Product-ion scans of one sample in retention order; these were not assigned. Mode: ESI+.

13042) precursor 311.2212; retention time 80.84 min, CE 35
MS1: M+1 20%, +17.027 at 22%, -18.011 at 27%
low (<5%)	239.250 253.080 265.051
mid (5-25%)	275.307 283.237
high (>25%)	293.214

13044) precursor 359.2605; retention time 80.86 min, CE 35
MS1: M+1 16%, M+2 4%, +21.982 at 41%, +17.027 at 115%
mid (5-25%)	251.317 340.669
high (>25%)	341.294

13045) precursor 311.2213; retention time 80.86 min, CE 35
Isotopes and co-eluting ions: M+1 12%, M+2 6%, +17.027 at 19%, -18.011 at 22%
low (<5%)	148.951 195.059
mid (5-25%)	253.189 275.159
high (>25%)	293.126

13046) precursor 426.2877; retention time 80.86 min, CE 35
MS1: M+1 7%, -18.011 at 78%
low (<5%)	167.191 273.101 311.088 355.735
mid (5-25%)	127.044 175.108 257.744 259.264 353.377 395.248 409.268
high (>25%)	385.306 408.278

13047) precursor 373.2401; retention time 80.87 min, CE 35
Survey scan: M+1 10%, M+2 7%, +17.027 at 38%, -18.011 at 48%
low (<5%)	137.027 269.035 291.070 315.339
mid (5-25%)	154.977 161.056 171.189 172.914 200.895 211.052 223.181 243.024 265.225 283.265 294.992 309.103 311.161 319.772 324.132 327.293 337.217 338.355 352.108 356.008
high (>25%)	279.256 281.307 355.377

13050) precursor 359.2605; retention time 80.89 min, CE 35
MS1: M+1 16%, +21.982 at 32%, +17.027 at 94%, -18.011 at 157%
low (<5%)	298.022 328.063
mid (5-25%)	265.126 315.260
high (>25%)	341.262

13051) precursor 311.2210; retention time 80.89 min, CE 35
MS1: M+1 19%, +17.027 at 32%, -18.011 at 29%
low (<5%)	253.229 266.976
mid (5-25%)	275.224
high (>25%)	293.235

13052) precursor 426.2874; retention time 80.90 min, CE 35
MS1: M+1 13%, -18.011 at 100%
mid (5-25%)	132.967 180.232 233.235 269.303 310.192 326.028 346.324
high (>25%)	237.187 408.266

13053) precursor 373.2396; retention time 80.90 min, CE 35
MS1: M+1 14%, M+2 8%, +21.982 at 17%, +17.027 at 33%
low (<5%)	170.961 173.109 212.170 283.274 327.137 337.259 364.192
mid (5-25%)	187.000 201.112 255.022 265.139 319.372 345.171
high (>25%)	281.244 355.302

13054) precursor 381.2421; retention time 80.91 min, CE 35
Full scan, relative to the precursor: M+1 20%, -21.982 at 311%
low (<5%)	252.200 323.309 364.245 372.312
mid (5-25%)	311.191
high (>25%)	363.332

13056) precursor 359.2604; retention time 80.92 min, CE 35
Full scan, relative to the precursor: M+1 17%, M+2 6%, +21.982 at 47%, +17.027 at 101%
low (<5%)	247.282
mid (5-25%)	251.283 265.187
high (>25%)	341.228

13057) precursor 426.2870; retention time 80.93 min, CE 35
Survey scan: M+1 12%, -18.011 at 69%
low (<5%)	171.138 208.097 257.216 262.076 268.019 281.881 392.399 409.359
mid (5-25%)	147.125 150.924 154.935 226.142 256.283 274.018 311.281 312.379 315.090 326.118 338.394 368.453 382.317 385.029 389.093 390.233 390.962 407.170
high (>25%)	408.255

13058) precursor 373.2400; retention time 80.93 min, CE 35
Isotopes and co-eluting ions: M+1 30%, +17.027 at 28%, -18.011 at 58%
low (<5%)	152.878 267.287 311.279 337.040 367.241
mid (5-25%)	281.204 327.085
high (>25%)	355.251

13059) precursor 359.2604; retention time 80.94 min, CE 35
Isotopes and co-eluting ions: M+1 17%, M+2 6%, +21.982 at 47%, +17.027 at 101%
low (<5%)	137.026 155.162 173.201 189.150 251.066 319.158
mid (5-25%)	133.008 151.044 152.989 165.030 178.892 187.131 197.006 221.267 247.240 252.172 257.175 265.250 291.122 293.350 307.377 311.009 316.292 325.153 328.942
high (>25%)	235.262 275.292 342.267

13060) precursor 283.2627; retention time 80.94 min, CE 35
low (<5%)	93.053 108.997 128.960 137.078 151.111 155.001 161.052 207.030 236.981
mid (5-25%)	96.910 135.181 143.169 145.019 149.043 176.826 197.188 211.021 224.814 247.087 249.105 268.062
high (>25%)	265.236

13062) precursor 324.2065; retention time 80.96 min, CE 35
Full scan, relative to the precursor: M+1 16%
high (>25%)	268.224

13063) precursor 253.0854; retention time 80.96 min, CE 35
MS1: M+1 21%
low (<5%)	84.931 97.089 125.159 147.068 151.937 161.196 166.975 177.889 191.135
mid (5-25%)	98.906 121.040 128.862 135.151 149.060 184.956 193.104 195.070 197.037 211.058 225.220 232.955 233.960
high (>25%)	151.049 235.135 238.110

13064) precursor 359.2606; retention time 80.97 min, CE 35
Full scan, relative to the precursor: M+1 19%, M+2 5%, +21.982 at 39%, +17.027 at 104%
low (<5%)	222.947 229.062 354.948
mid (5-25%)	115.083 116.963 120.843 151.063 164.812 181.041 218.115 235.292 251.205 253.245 255.088 257.169 289.120 293.069 297.115 315.255 325.102 329.374
high (>25%)	167.136 252.143 342.351

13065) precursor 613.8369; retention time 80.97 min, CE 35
low (<5%)	269.061 365.988
mid (5-25%)	263.299 295.025 323.311 349.309 365.316 380.339 382.193 397.158 427.080 441.319 446.417 473.167 493.390 508.500 515.112 525.318 553.558 558.276 583.053 596.943
high (>25%)	415.436 567.451 594.572 596.135 603.654

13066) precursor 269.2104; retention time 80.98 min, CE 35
low (<5%)	109.033 137.170 241.160
mid (5-25%)	94.941 119.043 148.941 155.096 169.082 183.133 197.013 209.125 211.194 213.099 215.258 223.043 229.243 233.178
high (>25%)	251.249

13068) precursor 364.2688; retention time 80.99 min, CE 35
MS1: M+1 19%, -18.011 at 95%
mid (5-25%)	110.871 112.923 139.009 140.923 143.030 147.059 155.178 159.103 177.083 179.046 224.935 225.858 235.933 264.135 272.329 297.311 298.766 304.155 316.993 319.203 323.167 345.680
high (>25%)	109.081 328.943 340.331 346.336 347.379 355.347

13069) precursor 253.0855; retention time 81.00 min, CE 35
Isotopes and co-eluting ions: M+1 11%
low (<5%)	103.133 123.069 135.127 171.056
mid (5-25%)	81.103 84.982 121.063 129.130 133.081 140.967 147.141 151.865 169.019 177.002 191.219 193.056 197.156 207.157 210.997 225.206 232.169 238.080 239.049 244.218
high (>25%)	151.000 217.119 235.165

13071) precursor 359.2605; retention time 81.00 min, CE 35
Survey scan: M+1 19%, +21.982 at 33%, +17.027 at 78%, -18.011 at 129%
low (<5%)	136.947 168.987 174.966 215.113
mid (5-25%)	151.010 155.019 165.142 179.146 195.202 197.084 207.243 211.086 220.223 235.207 249.232 251.064 252.272 265.286 271.336 275.345 293.245 311.222 325.258 328.820 341.301 343.073 351.260
high (>25%)	342.239

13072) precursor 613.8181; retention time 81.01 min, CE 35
mid (5-25%)	305.041 323.377 349.408 369.177 402.304 413.470 433.228 439.318 442.276 455.404 460.795 479.686 484.397 489.989 497.139 523.783 529.590 566.785 581.643
high (>25%)	520.856 553.660 595.098 596.359 597.561

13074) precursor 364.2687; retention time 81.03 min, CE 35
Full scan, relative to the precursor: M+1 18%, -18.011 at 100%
mid (5-25%)	112.860 126.911 134.996 138.024 151.095 164.876 173.100 191.113 201.103 237.031 257.772 277.123 299.767 318.168 321.230 327.037 336.353
high (>25%)	111.125 139.135 146.870 235.289 275.319 323.228 328.337 329.169 333.320 346.153 347.143

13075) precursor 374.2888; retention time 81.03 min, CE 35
low (<5%)	138.013 175.155 196.942 280.699 309.233
mid (5-25%)	129.059 181.196 183.054 221.045 249.299 306.113 310.718 314.338 319.347 327.305 330.979 333.117 358.365 366.847
high (>25%)	341.346 345.174 359.040

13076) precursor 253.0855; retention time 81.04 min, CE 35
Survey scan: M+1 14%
low (<5%)	161.074 175.137
mid (5-25%)	122.963 139.058 152.038 165.009 168.938 177.076 183.233 186.947 195.110 197.086 225.049 233.910 238.302
high (>25%)	150.919 211.034 235.293

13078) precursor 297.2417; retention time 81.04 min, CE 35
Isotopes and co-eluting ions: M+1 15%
low (<5%)	176.938 197.066 221.118 252.932
mid (5-25%)	239.261 255.089
high (>25%)	279.161

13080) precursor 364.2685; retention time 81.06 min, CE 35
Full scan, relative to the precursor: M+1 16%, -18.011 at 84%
mid (5-25%)	118.899 153.201 175.187 184.233 197.099 207.122 210.994 224.090 248.174 251.999 278.890
high (>25%)	112.970 121.014 122.965 131.004 135.002 137.013 164.961 201.092 329.177 332.918 345.990 347.085

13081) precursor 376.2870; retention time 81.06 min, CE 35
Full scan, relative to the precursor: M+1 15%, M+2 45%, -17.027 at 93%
low (<5%)	272.910 303.014 325.031 357.703
mid (5-25%)	163.103 174.916 177.085 220.891 227.039 241.271 251.093 265.850 304.345 322.250 334.041 344.391
high (>25%)	341.252 358.888 367.387

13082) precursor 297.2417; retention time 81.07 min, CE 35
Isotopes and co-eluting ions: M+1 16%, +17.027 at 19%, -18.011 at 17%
low (<5%)	122.963 211.126 251.218 253.214
mid (5-25%)	197.105 221.095 225.142 239.003
high (>25%)	279.174

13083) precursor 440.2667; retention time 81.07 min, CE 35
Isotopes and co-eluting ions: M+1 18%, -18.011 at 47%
low (<5%)	345.923
mid (5-25%)	135.091 137.072 139.135 151.052 219.189 221.264 240.951 281.253 285.158 310.356 339.308 353.316 357.366 372.666 378.836 388.786 391.304 398.958 404.403 405.363 408.279 411.246 423.364 425.321 431.100
high (>25%)	145.139 422.237

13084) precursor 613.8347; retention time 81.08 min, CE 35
mid (5-25%)	298.966 490.255 523.247 524.251 564.027 570.348 597.482
high (>25%)	231.176 274.071 351.313 354.078 397.358 413.248 456.419 479.377 492.257 526.495 549.143 551.582 560.602 567.510 578.188 582.004 595.125 596.232

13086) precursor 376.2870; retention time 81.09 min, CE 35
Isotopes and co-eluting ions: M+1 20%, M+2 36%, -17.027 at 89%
low (<5%)	227.081 297.849 335.401
mid (5-25%)	171.045 179.084 181.023 185.129 219.095 313.230 323.254 326.735 327.354 345.125 357.929
high (>25%)	341.098 359.017

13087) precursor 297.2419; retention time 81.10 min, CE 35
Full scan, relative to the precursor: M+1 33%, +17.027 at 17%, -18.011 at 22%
low (<5%)	138.934 152.909 182.953 237.176
mid (5-25%)	169.070 197.048 239.129
high (>25%)	279.217

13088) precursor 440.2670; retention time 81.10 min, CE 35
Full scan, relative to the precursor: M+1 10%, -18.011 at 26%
low (<5%)	135.117
mid (5-25%)	133.117 148.844 183.224 316.166 353.246 365.933
high (>25%)	138.850 297.291 405.009 422.307 423.206

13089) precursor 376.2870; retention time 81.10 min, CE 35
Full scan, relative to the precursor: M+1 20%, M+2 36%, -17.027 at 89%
low (<5%)	124.870 144.969 151.042
mid (5-25%)	120.909 126.894 137.073 180.161 236.074 246.238 250.054 251.061 255.858 266.119 275.334 288.201 292.788 295.069 311.096 329.208 339.918 342.878 346.100 347.237
high (>25%)	123.000 139.014 360.228 361.120

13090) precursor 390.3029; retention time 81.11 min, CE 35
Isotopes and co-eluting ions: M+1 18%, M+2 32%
low (<5%)	195.028 331.258
mid (5-25%)	355.029 358.882 369.382
high (>25%)	341.326

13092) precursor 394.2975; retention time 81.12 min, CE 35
low (<5%)	163.076 189.173 190.988 201.232 291.996 309.184 352.387
mid (5-25%)	114.856 131.093 185.148 225.095 250.139 251.158 257.294 264.243 320.309 323.210 338.160 341.348 342.765 344.992 345.819 357.943 359.393
high (>25%)	243.048 376.261 377.358

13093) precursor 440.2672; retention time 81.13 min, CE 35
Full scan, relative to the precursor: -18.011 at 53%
mid (5-25%)	129.050 149.006 173.115 191.137 197.044 203.067 228.995 238.004 245.262 252.947 291.768 327.105 349.971 354.153 371.233 373.355 380.395 407.492 409.389
high (>25%)	145.079 215.267 255.273 376.942 387.278 410.763 412.274 422.208 423.282

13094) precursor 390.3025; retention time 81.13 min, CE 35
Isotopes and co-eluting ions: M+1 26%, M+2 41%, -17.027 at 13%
low (<5%)	372.766
mid (5-25%)	355.270 359.094
high (>25%)	341.295

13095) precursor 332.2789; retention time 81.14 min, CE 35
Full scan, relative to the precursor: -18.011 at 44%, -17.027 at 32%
mid (5-25%)	151.041 161.212 165.105 192.069 255.064 288.712 329.105
high (>25%)	112.854 131.114 134.926 168.931 240.224 265.173 269.156 279.701 286.248 313.927 315.138

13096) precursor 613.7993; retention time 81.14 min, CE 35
mid (5-25%)	381.274 528.627 550.049 572.160
high (>25%)	283.075 455.328 583.862 591.831 596.495

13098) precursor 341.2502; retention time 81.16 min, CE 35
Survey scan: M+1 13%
low (<5%)	247.237 305.245
high (>25%)	323.369

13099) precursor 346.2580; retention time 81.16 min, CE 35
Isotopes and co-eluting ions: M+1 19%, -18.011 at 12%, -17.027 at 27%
low (<5%)	109.119 201.111 202.881
mid (5-25%)	130.906 136.934 146.136 175.173 185.143 191.113 197.138 211.133 217.049 235.228 249.762 275.288 295.364 296.870 301.059 315.327
high (>25%)	123.017 149.015 293.171 310.816 328.224 329.099 337.273

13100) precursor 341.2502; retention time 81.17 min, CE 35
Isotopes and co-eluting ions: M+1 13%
mid (5-25%)	307.344 324.680
high (>25%)	325.289

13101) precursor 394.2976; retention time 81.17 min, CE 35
mid (5-25%)	172.957 320.217 349.277
high (>25%)	171.088 183.030 219.797 249.158 341.422 351.260 376.139 377.235 385.083

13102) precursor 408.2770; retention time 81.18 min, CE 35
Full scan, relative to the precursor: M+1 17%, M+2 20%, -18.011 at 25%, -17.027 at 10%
mid (5-25%)	382.740 390.257
high (>25%)	173.082 212.907 251.755 265.044 297.272 323.187 341.215 349.137 391.052

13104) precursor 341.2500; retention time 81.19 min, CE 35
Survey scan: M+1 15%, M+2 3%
low (<5%)	217.137 305.317
high (>25%)	323.352

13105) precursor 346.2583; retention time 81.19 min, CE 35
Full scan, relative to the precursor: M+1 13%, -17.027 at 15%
mid (5-25%)	126.985 133.027 137.121 169.187 191.093 202.957 223.136 227.113 230.033 255.266 261.214 285.958 292.703
high (>25%)	151.055 179.128 195.028 199.195 211.083 235.148 253.057 275.328 279.232 293.320 297.183 311.088 314.962 328.147 329.001

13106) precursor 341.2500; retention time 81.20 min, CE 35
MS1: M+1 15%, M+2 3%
mid (5-25%)	307.305 324.713
high (>25%)	325.370

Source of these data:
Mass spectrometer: LTQ-FT (Thermo Fisher Scientific)
This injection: a blank or control run
Data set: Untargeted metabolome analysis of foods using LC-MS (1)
